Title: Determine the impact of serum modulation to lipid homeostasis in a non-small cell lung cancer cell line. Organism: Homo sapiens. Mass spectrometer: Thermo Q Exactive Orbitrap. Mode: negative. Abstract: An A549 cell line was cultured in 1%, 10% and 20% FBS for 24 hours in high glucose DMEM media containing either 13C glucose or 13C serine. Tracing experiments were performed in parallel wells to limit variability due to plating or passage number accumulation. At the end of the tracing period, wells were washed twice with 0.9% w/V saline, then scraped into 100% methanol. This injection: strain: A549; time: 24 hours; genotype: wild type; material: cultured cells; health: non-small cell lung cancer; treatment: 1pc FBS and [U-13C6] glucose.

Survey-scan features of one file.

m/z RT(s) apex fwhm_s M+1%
645.134 1197 4.5e4 3 -
798.654 1197 8.3e4 4 66
858.186 1197 5.8e4 68 -
755.586 1198 8.8e4 17 -
973.209 1198 5.7e4 18 -
1185.238 1198 5.5e4 14 -
845.684 1199 1.0e5 9 73
625.630 1199 2.0e5 6 44
739.625 1199 8.5e4 5 -
735.598 1199 6.2e4 5 -
660.601 1200 1.1e5 5 -
819.710 1200 7.7e4 11 -
750.144 1200 4.7e4 4 -
835.692 1200 1.1e5 11 -
805.663 1200 1.0e5 12 -
785.616 1200 8.1e4 6 -
559.115 1201 6.0e4 21 -
823.723 1201 5.9e4 3 -
769.630 1201 5.9e4 6 -
641.130 1201 5.2e4 9 -
877.750 1202 2.1e5 9 53
934.728 1202 1.4e5 11 62
833.687 1202 1.3e5 8 -
929.685 1202 1.1e5 11 54
928.682 1202 1.1e5 9 -
817.703 1202 7.4e4 10 -
885.777 1202 6.6e4 5 -
999.261 1202 6.2e4 17 -
813.690 1202 6.2e4 6 -
937.712 1202 6.0e4 6 -
805.169 1202 6.0e4 15 -
915.643 1202 2.6e5 9 -
795.629 1202 1.5e5 13 -
807.670 1202 1.4e5 12 57
875.677 1202 1.3e5 12 -
831.681 1202 7.8e4 5 -
809.180 1202 6.6e4 24 -
941.646 1202 6.2e4 4 -
825.659 1202 5.3e4 6 -
797.661 1203 2.5e5 11 49
